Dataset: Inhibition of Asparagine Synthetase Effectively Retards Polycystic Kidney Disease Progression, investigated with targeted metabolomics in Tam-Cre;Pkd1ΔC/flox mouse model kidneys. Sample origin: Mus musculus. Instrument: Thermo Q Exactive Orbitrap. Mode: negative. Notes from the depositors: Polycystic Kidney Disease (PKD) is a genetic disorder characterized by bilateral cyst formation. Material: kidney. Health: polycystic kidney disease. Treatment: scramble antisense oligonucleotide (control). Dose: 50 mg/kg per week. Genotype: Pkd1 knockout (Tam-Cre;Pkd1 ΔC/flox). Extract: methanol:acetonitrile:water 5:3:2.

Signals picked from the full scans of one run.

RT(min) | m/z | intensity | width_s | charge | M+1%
2.85 | 98.025 | 6.2e4 | 9 | - | -
2.85 | 119.035 | 6.1e4 | 1 | - | -
2.85 | 136.863 | 1.7e5 | 5 | - | -
2.85 | 273.134 | 1.0e5 | 5 | - | -
2.86 | 715.610 | 1.8e5 | 2 | 1 | 60
2.86 | 547.422 | 1.2e5 | 7 | - | -
2.86 | 173.082 | 1.1e5 | 6 | - | -
2.86 | 136.965 | 7.0e4 | 3 | - | -
2.86 | 133.992 | 6.6e4 | 1 | - | -
2.86 | 146.035 | 6.2e4 | 4 | - | -
2.86 | 84.009 | 7.4e4 | 3 | - | -
2.86 | 245.067 | 6.2e4 | 3 | - | -
2.87 | 107.923 | 5.2e5 | 20 | - | -
2.87 | 280.236 | 2.1e5 | 3 | - | -
2.87 | 337.205 | 1.5e5 | 2 | - | -
2.87 | 287.223 | 8.7e4 | 2 | - | -
2.87 | 136.893 | 7.7e4 | 9 | - | -
2.87 | 635.544 | 5.7e5 | 2 | 1 | 42
2.87 | 912.568 | 1.1e5 | 6 | - | -
2.87 | 93.824 | 7.6e4 | 2 | - | -
2.87 | 114.020 | 7.1e4 | 5 | - | -
2.87 | 512.290 | 6.5e4 | 3 | - | -
2.88 | 828.576 | 2.9e5 | 20 | - | -
2.88 | 165.019 | 2.7e5 | 22 | - | -
2.88 | 137.892 | 1.9e5 | 2 | - | -
2.88 | 327.254 | 1.2e5 | 2 | - | -
2.88 | 243.124 | 7.4e4 | 8 | - | -
2.88 | 592.364 | 7.3e4 | 4 | - | -
2.88 | 417.322 | 6.5e4 | 2 | - | -
2.88 | 207.106 | 1.8e5 | 15 | - | -
2.88 | 168.989 | 1.0e5 | 11 | - | -
2.88 | 271.119 | 8.4e4 | 5 | - | -
2.88 | 99.045 | 7.0e4 | 2 | - | -
2.88 | 714.508 | 6.3e4 | 2 | - | -
2.88 | 391.262 | 7.3e4 | 2 | - | -
2.89 | 415.307 | 2.1e5 | 2 | - | -
2.89 | 97.066 | 9.9e4 | 8 | - | -
2.89 | 405.286 | 6.4e4 | 3 | - | -
2.89 | 213.150 | 6.2e4 | 3 | - | -
2.89 | 117.933 | 1.9e5 | 2 | - | -
2.89 | 485.348 | 1.6e5 | 1 | - | -
2.89 | 499.712 | 8.0e4 | 3 | - | -
2.90 | 771.518 | 4.8e5 | 5 | 1 | 44
2.90 | 811.533 | 2.8e5 | 6 | - | -
2.90 | 218.852 | 2.4e5 | 45 | - | -
2.90 | 82.834 | 1.2e5 | 4 | - | -
2.90 | 411.170 | 6.9e4 | 9 | - | -
2.90 | 175.061 | 6.8e4 | 2 | - | -
2.90 | 466.310 | 6.3e4 | 6 | - | -
2.90 | 669.298 | 6.2e4 | 2 | - | -
2.90 | 841.579 | 1.2e5 | 13 | - | -
2.90 | 820.561 | 1.2e5 | 2 | 1 | 66
2.90 | 115.921 | 1.1e5 | 4 | - | -
2.90 | 878.592 | 1.0e5 | 6 | - | -
2.90 | 169.051 | 7.2e4 | 3 | - | -
2.90 | 430.216 | 6.1e4 | 5 | - | -
2.91 | 367.272 | 1.2e5 | 2 | - | -
2.91 | 589.336 | 8.2e4 | 5 | - | -
2.91 | 365.273 | 7.0e4 | 4 | - | -
2.91 | 389.293 | 4.2e5 | 6 | - | -
2.91 | 597.529 | 3.2e5 | 4 | 1 | 40
2.91 | 160.937 | 3.0e5 | 9 | - | -
2.91 | 827.564 | 1.1e5 | 9 | - | -
2.91 | 227.092 | 6.8e4 | 6 | - | -
2.92 | 83.025 | 7.0e5 | 1 | - | -
2.92 | 97.328 | 1.7e5 | 3 | - | -
2.92 | 392.317 | 1.7e5 | 15 | - | -
2.92 | 375.277 | 1.6e5 | 4 | - | -
2.92 | 381.337 | 1.5e5 | 3 | - | -
2.92 | 134.047 | 1.4e5 | 2 | - | -
2.92 | 877.508 | 9.5e4 | 10 | - | -
2.92 | 237.099 | 8.7e4 | 12 | - | -
2.92 | 313.165 | 8.4e4 | 4 | - | -
2.92 | 331.140 | 8.0e4 | 2 | - | -
2.92 | 387.294 | 6.9e4 | 4 | - | -
2.92 | 261.985 | 6.1e4 | 2 | - | -
2.92 | 93.021 | 1.4e5 | 8 | - | -
2.92 | 687.578 | 1.3e5 | 5 | - | -
2.92 | 257.103 | 1.2e5 | 6 | - | -
2.92 | 725.492 | 8.4e4 | 3 | 2 | 83
2.92 | 93.824 | 7.0e4 | 2 | - | -
2.92 | 185.046 | 6.7e4 | 3 | - | -
2.92 | 835.534 | 3.8e5 | 7 | 1 | 49
2.92 | 375.309 | 1.4e5 | 4 | - | -
2.92 | 521.397 | 1.3e5 | 7 | - | -
2.92 | 766.539 | 7.9e4 | 5 | - | -
2.93 | 389.282 | 6.9e4 | 4 | - | -
2.93 | 195.906 | 6.6e4 | 3 | - | -
2.93 | 612.386 | 8.4e4 | 12 | - | -
2.93 | 354.247 | 6.9e4 | 8 | - | -
2.93 | 723.981 | 6.5e4 | 3 | - | -
2.94 | 312.299 | 2.0e5 | 3 | - | -
2.94 | 399.097 | 1.5e5 | 2 | - | -
2.94 | 459.118 | 1.3e5 | 2 | - | -
2.94 | 536.406 | 1.2e5 | 3 | - | -
2.94 | 127.001 | 1.1e5 | 11 | - | -
2.94 | 161.046 | 8.3e4 | 19 | - | -
2.94 | 253.217 | 8.0e4 | 5 | - | -
2.94 | 501.221 | 7.9e4 | 6 | - | -
2.94 | 892.607 | 9.4e4 | 8 | - | -
2.94 | 328.232 | 9.3e4 | 11 | - | -
2.94 | 669.298 | 7.8e4 | 2 | - | -
2.94 | 116.964 | 7.7e4 | 4 | - | -
2.94 | 327.180 | 7.6e4 | 10 | - | -
2.94 | 547.422 | 6.7e4 | 2 | - | -
2.94 | 486.273 | 6.3e4 | 5 | - | -
2.95 | 641.591 | 1.5e5 | 4 | - | -
2.95 | 390.329 | 6.8e4 | 3 | - | -
2.95 | 241.108 | 6.6e4 | 4 | - | -
2.95 | 305.249 | 2.6e5 | 2 | 1 | 23
2.95 | 241.072 | 1.2e5 | 2 | - | -
2.95 | 117.926 | 1.1e5 | 4 | - | -
2.95 | 361.278 | 6.5e4 | 3 | - | -
2.96 | 117.932 | 1.9e5 | 2 | - | -
2.96 | 97.328 | 1.6e5 | 4 | - | -
2.96 | 136.863 | 1.5e5 | 3 | - | -
2.96 | 809.518 | 1.4e5 | 6 | - | -
2.96 | 821.534 | 1.4e5 | 4 | - | -
2.96 | 661.560 | 1.3e5 | 2 | - | -
2.96 | 662.562 | 1.0e5 | 2 | - | -
2.96 | 389.335 | 9.7e4 | 3 | - | -
2.96 | 618.485 | 9.2e4 | 6 | - | -
2.96 | 909.550 | 8.2e4 | 5 | - | -
2.96 | 591.321 | 8.2e4 | 4 | - | -
2.96 | 114.020 | 6.6e4 | 2 | - | -
2.96 | 375.309 | 1.2e5 | 6 | - | -
2.96 | 487.709 | 1.0e5 | 3 | - | -
2.96 | 389.273 | 8.7e4 | 7 | - | -
2.96 | 539.326 | 8.4e4 | 5 | - | -
2.96 | 642.594 | 7.3e4 | 4 | - | -
2.96 | 143.035 | 6.6e4 | 8 | - | -
2.97 | 136.965 | 8.6e4 | 6 | - | -
2.98 | 297.244 | 8.9e4 | 5 | - | -
2.98 | 486.704 | 1.9e5 | 12 | - | -
2.98 | 337.311 | 1.1e5 | 4 | - | -
2.98 | 65.015 | 8.6e4 | 2 | - | -
2.98 | 82.954 | 7.4e4 | 3 | - | -
2.98 | 271.119 | 6.7e4 | 4 | - | -
2.99 | 341.270 | 4.7e5 | 2 | 1 | 22
2.99 | 112.988 | 1.2e5 | 2 | - | -
2.99 | 229.072 | 9.6e4 | 6 | - | -
2.99 | 168.989 | 8.9e4 | 4 | - | -
2.99 | 671.565 | 7.4e4 | 2 | - | -
2.99 | 201.113 | 6.4e4 | 5 | - | -
2.99 | 593.873 | 6.3e4 | 2 | - | -
2.99 | 366.222 | 1.4e5 | 3 | - | -
2.99 | 157.087 | 8.0e4 | 6 | - | -
2.99 | 106.926 | 6.5e4 | 2 | - | -
3.00 | 499.364 | 2.2e5 | 2 | - | -
3.00 | 464.315 | 1.2e5 | 16 | - | -
3.00 | 126.936 | 8.4e4 | 6 | - | -
3.00 | 846.615 | 8.3e4 | 3 | - | -
3.00 | 367.215 | 7.7e4 | 11 | - | -
3.00 | 375.278 | 1.4e5 | 9 | - | -
3.00 | 306.201 | 9.4e4 | 6 | - | -
3.00 | 213.150 | 8.3e4 | 8 | - | -
3.00 | 572.481 | 6.1e4 | 4 | - | -
3.01 | 307.195 | 8.3e4 | 8 | - | -
3.01 | 375.311 | 1.0e5 | 2 | - | -
3.01 | 512.290 | 6.6e4 | 7 | - | -
3.01 | 108.423 | 1.6e5 | 18 | - | -
3.01 | 122.976 | 8.6e4 | 15 | - | -
3.01 | 196.029 | 8.3e4 | 8 | - | -
3.01 | 551.363 | 7.7e4 | 6 | - | -
3.01 | 313.165 | 7.2e4 | 5 | - | -
3.01 | 126.905 | 6.8e4 | 4 | - | -
3.01 | 877.508 | 6.7e4 | 1 | - | -
3.02 | 861.550 | 7.2e5 | 6 | 1 | 46
3.02 | 97.328 | 1.5e5 | 3 | - | -
3.02 | 242.176 | 1.1e5 | 7 | - | -
3.02 | 287.114 | 1.0e5 | 4 | - | -
3.02 | 389.336 | 8.9e4 | 2 | - | -
3.02 | 870.619 | 6.5e4 | 5 | - | -
3.02 | 223.028 | 6.4e4 | 9 | - | -
3.02 | 255.228 | 6.4e4 | 3 | - | -
3.02 | 389.293 | 3.7e5 | 5 | - | -
3.02 | 366.222 | 1.5e5 | 2 | - | -
3.02 | 171.139 | 1.0e5 | 10 | - | -
3.02 | 218.858 | 9.1e4 | 3 | - | -
3.02 | 227.202 | 8.8e4 | 11 | - | -
3.02 | 677.449 | 7.1e4 | 5 | - | -
3.03 | 357.280 | 7.0e4 | 2 | - | -
3.03 | 240.077 | 6.7e4 | 11 | - | -
3.04 | 83.025 | 3.4e5 | 2 | - | -
3.04 | 106.041 | 2.5e5 | 1 | - | -
3.04 | 123.902 | 8.9e4 | 6 | - | -
3.04 | 827.564 | 7.4e4 | 12 | - | -
3.04 | 679.547 | 7.4e4 | 4 | - | -
3.04 | 243.124 | 6.9e4 | 5 | - | -
3.04 | 266.151 | 7.9e4 | 5 | - | -
3.04 | 215.859 | 7.5e4 | 4 | - | -
3.05 | 145.051 | 9.7e4 | 6 | - | -
3.05 | 66.010 | 8.4e4 | 12 | - | -
3.05 | 146.912 | 1.4e5 | 3 | - | -
3.05 | 500.720 | 1.2e5 | 8 | - | -
3.06 | 513.355 | 9.9e4 | 4 | - | -
3.06 | 99.926 | 6.5e5 | 8 | - | -
3.06 | 94.981 | 2.1e5 | 12 | - | -
3.06 | 309.174 | 8.2e4 | 7 | - | -
3.06 | 368.266 | 5.4e5 | 51 | - | -
